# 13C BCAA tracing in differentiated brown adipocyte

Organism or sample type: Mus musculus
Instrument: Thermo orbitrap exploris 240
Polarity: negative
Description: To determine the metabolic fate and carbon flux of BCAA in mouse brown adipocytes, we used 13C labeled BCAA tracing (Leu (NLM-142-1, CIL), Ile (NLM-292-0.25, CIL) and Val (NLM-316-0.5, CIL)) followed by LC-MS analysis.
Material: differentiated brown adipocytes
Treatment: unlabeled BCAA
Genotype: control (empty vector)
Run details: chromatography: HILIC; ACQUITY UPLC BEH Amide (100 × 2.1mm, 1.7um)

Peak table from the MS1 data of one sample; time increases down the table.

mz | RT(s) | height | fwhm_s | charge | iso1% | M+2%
272.8833 | 454 | 1.4e5 | 14 | - | - | -
208.9346 | 454 | 9.2e4 | 13 | - | - | -
154.9474 | 454 | 8.8e4 | 16 | - | - | -
188.0200 | 454 | 2.2e5 | 3 | - | - | -
288.9498 | 454 | 9.8e4 | 15 | - | - | -
232.9791 | 454 | 9.2e4 | 16 | - | - | -
196.9943 | 454 | 7.9e4 | 17 | - | - | -
155.0018 | 456 | 8.6e5 | 11 | - | - | -
314.9654 | 456 | 3.3e5 | 2 | - | - | -
216.9091 | 456 | 3.1e5 | 5 | - | - | -
537.0969 | 456 | 2.8e5 | 3 | - | - | -
200.9452 | 456 | 2.2e5 | 3 | - | - | -
179.0381 | 456 | 1.4e5 | 9 | - | - | -
312.8558 | 456 | 1.1e5 | 2 | - | - | -
282.9484 | 456 | 1.0e5 | 3 | - | - | -
563.1238 | 457 | 7.2e5 | 3 | 1 | 23 | -
346.0553 | 457 | 6.1e5 | 5 | 1 | 13 | -
444.0231 | 457 | 3.0e5 | 4 | - | - | -
661.0913 | 457 | 2.5e5 | 3 | - | - | -
238.8915 | 457 | 2.3e5 | 6 | - | - | -
270.9254 | 457 | 1.8e5 | 3 | - | - | -
635.0644 | 457 | 1.3e5 | 5 | - | - | -
218.9444 | 457 | 1.1e5 | 5 | - | - | -
336.8590 | 458 | 5.7e5 | 4 | - | - | -
119.0350 | 458 | 4.3e5 | 5 | - | - | -
434.8261 | 458 | 2.9e5 | 3 | - | - | -
218.9053 | 458 | 2.3e5 | 4 | - | - | -
429.0580 | 458 | 2.2e5 | 3 | - | - | -
143.0347 | 458 | 1.8e5 | 3 | - | - | -
178.9632 | 458 | 1.4e5 | 6 | - | - | -
416.0217 | 458 | 1.3e5 | 92 | - | - | -
704.0420 | 459 | 1.2e6 | 3 | - | - | -
314.8771 | 459 | 9.3e5 | 3 | - | - | -
254.8944 | 459 | 6.1e5 | 3 | - | - | -
292.8951 | 459 | 4.4e5 | 3 | - | - | -
98.9643 | 459 | 3.3e5 | 3 | - | - | -
823.9916 | 459 | 2.7e5 | 3 | - | - | -
97.9595 | 459 | 2.6e5 | 3 | - | - | -
196.8855 | 459 | 2.5e5 | 4 | - | - | -
236.8838 | 459 | 2.5e5 | 3 | - | - | -
232.8834 | 459 | 1.7e5 | 4 | - | - | -
316.8728 | 459 | 1.6e5 | 3 | - | - | -
198.9192 | 459 | 1.4e5 | 3 | - | - | -
198.9277 | 459 | 1.3e5 | 3 | - | - | -
203.0869 | 459 | 9.1e4 | 4 | - | - | -
302.5337 | 460 | 7.5e5 | 4 | 2 | 21 | -
252.9148 | 460 | 5.1e5 | 6 | - | - | -
726.0241 | 460 | 2.7e5 | 4 | - | - | -
300.0397 | 460 | 1.6e5 | 4 | - | - | -
175.9370 | 460 | 1.2e5 | 4 | - | - | -
234.9320 | 460 | 9.9e4 | 3 | - | - | -
176.9332 | 460 | 8.3e4 | 4 | - | - | -
230.9817 | 460 | 8.1e4 | 3 | - | - | -
143.0350 | 460 | 9.5e5 | 3 | 1 | 5 | -
251.9586 | 460 | 5.6e5 | 3 | - | - | -
328.9408 | 460 | 4.9e5 | 3 | - | - | -
252.9426 | 460 | 3.7e5 | 3 | - | - | -
628.0565 | 460 | 3.3e5 | 3 | - | - | -
125.0245 | 460 | 3.1e5 | 4 | - | - | -
290.9560 | 460 | 3.1e5 | 3 | - | - | -
99.0451 | 460 | 2.6e5 | 4 | - | - | -
270.9255 | 460 | 2.0e5 | 3 | - | - | -
496.0740 | 460 | 1.9e5 | 4 | - | - | -
279.9535 | 460 | 1.2e5 | 4 | - | - | -
402.0280 | 460 | 8.8e4 | 5 | - | - | -
305.0281 | 461 | 1.0e6 | 4 | 1 | 8 | -
270.9318 | 461 | 7.2e5 | 5 | - | - | -
402.9866 | 461 | 5.1e5 | 3 | - | - | -
352.0451 | 461 | 3.5e5 | 3 | - | - | -
400.9709 | 461 | 3.4e5 | 3 | - | - | -
191.0197 | 461 | 3.2e5 | 3 | - | - | -
326.0050 | 461 | 3.1e5 | 3 | - | - | -
338.9883 | 461 | 2.8e5 | 3 | - | - | -
303.0125 | 461 | 2.8e5 | 4 | - | - | -
253.0096 | 461 | 2.6e5 | 8 | - | - | -
390.9908 | 461 | 2.2e5 | 3 | - | - | -
153.9911 | 461 | 1.7e5 | 10 | - | - | -
313.0140 | 461 | 1.7e5 | 3 | - | - | -
782.0513 | 461 | 1.4e5 | 3 | - | - | -
365.0015 | 461 | 9.0e4 | 3 | - | - | -
306.9627 | 461 | 8.6e4 | 3 | - | - | -
155.0018 | 462 | 9.3e5 | 11 | - | - | -
540.0537 | 462 | 8.2e5 | 4 | 1 | 21 | -
168.9908 | 462 | 6.1e5 | 5 | - | - | -
261.0018 | 462 | 5.7e5 | 5 | - | - | -
248.9838 | 462 | 4.7e5 | 4 | - | - | -
834.1163 | 462 | 3.9e5 | 3 | 1 | 30 | -
96.9696 | 462 | 3.9e5 | 5 | - | - | -
760.0686 | 462 | 2.7e5 | 3 | 1 | 24 | -
246.9681 | 462 | 2.1e5 | 4 | - | - | -
856.0980 | 462 | 1.3e5 | 3 | - | - | -
326.9890 | 462 | 1.2e5 | 4 | - | - | -
304.0441 | 462 | 1.2e5 | 4 | - | - | -
212.9626 | 462 | 1.1e5 | 4 | - | - | -
258.9861 | 462 | 1.1e5 | 4 | - | - | -
282.9990 | 462 | 1.0e5 | 3 | - | - | -
135.0185 | 462 | 9.8e4 | 23 | - | - | -
353.0292 | 462 | 9.4e4 | 3 | - | - | -
226.9963 | 463 | 6.1e5 | 3 | - | - | -
744.1054 | 463 | 5.1e5 | 4 | 1 | 25 | -
535.0373 | 463 | 4.7e5 | 2 | - | - | -
377.0656 | 463 | 4.3e5 | 4 | 1 | 13 | -
337.0350 | 463 | 2.9e5 | 4 | - | - | -
308.9784 | 463 | 2.1e5 | 5 | - | - | -
326.9613 | 463 | 1.5e5 | 6 | - | - | -
684.0839 | 463 | 1.3e5 | 4 | - | - | -
232.9253 | 463 | 8.3e4 | 7 | - | - | -
424.0489 | 463 | 8.1e4 | 3 | - | - | -
234.0021 | 463 | 7.9e4 | 5 | - | - | -
88.9880 | 464 | 8.8e5 | 11 | 1 | 3 | -
310.9941 | 464 | 3.2e5 | 3 | - | - | -
370.9602 | 464 | 9.4e4 | 3 | - | - | -
329.0047 | 464 | 9.3e4 | 3 | - | - | -
236.9880 | 465 | 1.1e6 | 6 | 1 | 4 | 4
138.9802 | 465 | 5.6e5 | 9 | - | - | -
235.9916 | 465 | 2.7e5 | 6 | - | - | -
505.0729 | 465 | 2.6e5 | 3 | - | - | -
312.8558 | 465 | 1.3e5 | 7 | - | - | -
356.8812 | 465 | 1.3e5 | 5 | - | - | -
290.0996 | 465 | 1.1e5 | 4 | - | - | -
305.0450 | 465 | 1.1e5 | 8 | - | - | -
278.9678 | 465 | 9.9e4 | 4 | - | - | -
353.8817 | 465 | 9.5e4 | 4 | - | - | -
310.8550 | 465 | 8.8e4 | 6 | - | - | -
335.0128 | 465 | 8.7e4 | 8 | - | - | -
309.8561 | 465 | 8.5e4 | 6 | - | - | -
350.8827 | 465 | 7.8e4 | 6 | - | - | -
189.0517 | 465 | 7.2e5 | 3 | 1 | 6 | -
415.0621 | 465 | 5.7e5 | 3 | - | - | -
115.0037 | 465 | 3.1e5 | 35 | 1 | 6 | -
497.0654 | 465 | 1.9e5 | 3 | - | - | -
229.0119 | 465 | 1.1e5 | 15 | - | - | -
354.8805 | 465 | 1.0e5 | 4 | - | - | -
220.9833 | 466 | 1.0e5 | 5 | - | - | -
172.9579 | 467 | 7.2e5 | 5 | - | - | -
235.9536 | 467 | 6.5e5 | 4 | - | - | -
132.0303 | 467 | 4.0e5 | 7 | 1 | 5 | -
313.9311 | 467 | 1.7e5 | 3 | - | - | -
278.0007 | 467 | 1.7e5 | 4 | - | - | -
223.0200 | 467 | 1.5e5 | 6 | - | - | -
236.9530 | 467 | 1.5e5 | 7 | - | - | -
208.9346 | 467 | 1.1e5 | 4 | - | - | -
232.9791 | 467 | 1.0e5 | 5 | - | - | -
154.9474 | 467 | 1.0e5 | 5 | - | - | -
146.9660 | 467 | 9.0e4 | 2 | - | - | -
196.9943 | 467 | 8.8e4 | 6 | - | - | -
246.9813 | 467 | 8.5e4 | 5 | - | - | -
173.9574 | 467 | 7.9e4 | 4 | - | - | -
613.1403 | 468 | 4.2e5 | 3 | 1 | 19 | -
323.0288 | 468 | 3.0e5 | 5 | 1 | 11 | -
154.0622 | 468 | 2.4e5 | 7 | - | - | -
240.8708 | 468 | 8.8e4 | 8 | - | - | -
216.9575 | 469 | 2.8e5 | 12 | - | - | -
319.0437 | 469 | 2.3e5 | 5 | 1 | 12 | -
294.9350 | 469 | 1.9e5 | 12 | - | - | -
312.9456 | 469 | 8.0e4 | 12 | - | - | -
232.0105 | 470 | 1.1e6 | 6 | 1 | 4 | -
603.0749 | 470 | 2.3e5 | 3 | 1 | 17 | -
288.0060 | 470 | 2.2e5 | 4 | - | - | -
621.0853 | 470 | 2.1e5 | 4 | 1 | 16 | -
301.0331 | 470 | 1.9e5 | 4 | - | - | -
310.9940 | 470 | 1.5e5 | 4 | - | - | -
382.0419 | 470 | 1.3e5 | 3 | - | - | -
307.9966 | 470 | 1.0e5 | 4 | - | - | -
278.9677 | 470 | 9.8e4 | 4 | - | - | -
350.0155 | 470 | 8.7e4 | 4 | - | - | -
300.0491 | 470 | 8.4e4 | 7 | - | - | -
210.9723 | 470 | 8.2e4 | 24 | - | - | -
78.9590 | 470 | 1.2e6 | 3 | - | - | -
96.9696 | 470 | 9.6e5 | 3 | - | - | -
632.1003 | 470 | 7.9e5 | 3 | - | - | -
443.0461 | 470 | 7.4e5 | 3 | 1 | 7 | -
192.0180 | 470 | 5.8e5 | 3 | - | - | -
96.9601 | 470 | 5.6e5 | 5 | - | - | -
566.1233 | 470 | 4.7e5 | 7 | 1 | 21 | 8
654.0823 | 470 | 3.9e5 | 3 | - | - | -
776.0838 | 470 | 3.3e5 | 3 | - | - | -
174.9374 | 470 | 1.9e5 | 3 | - | - | -
452.0363 | 470 | 1.8e5 | 3 | - | - | -
465.0281 | 470 | 1.7e5 | 4 | - | - | -
676.0643 | 470 | 1.3e5 | 3 | - | - | -
238.9055 | 470 | 1.3e5 | 5 | - | - | -
315.0124 | 470 | 1.2e5 | 6 | - | - | -
268.9739 | 470 | 1.1e5 | 3 | - | - | -
399.0094 | 470 | 1.0e5 | 3 | - | - | -
415.9899 | 470 | 9.5e4 | 2 | - | - | -
120.9808 | 470 | 9.4e4 | 3 | - | - | -
499.0417 | 470 | 9.0e4 | 3 | - | - | -
247.9845 | 470 | 8.9e4 | 6 | - | - | -
394.9782 | 470 | 8.8e4 | 3 | - | - | -
470.0469 | 470 | 8.5e4 | 4 | - | - | -
211.0256 | 470 | 8.2e4 | 3 | - | - | -
118.9986 | 471 | 5.9e5 | 3 | - | - | -
154.9751 | 471 | 4.4e5 | 7 | - | - | -
136.9645 | 471 | 3.7e5 | 17 | - | - | -
378.9945 | 471 | 3.0e5 | 3 | - | - | -
798.0660 | 471 | 2.4e5 | 4 | - | - | -
820.0477 | 471 | 8.9e4 | 4 | - | - | -
88.9880 | 472 | 8.8e5 | 11 | - | - | -
314.9654 | 472 | 5.1e5 | 7 | - | - | -
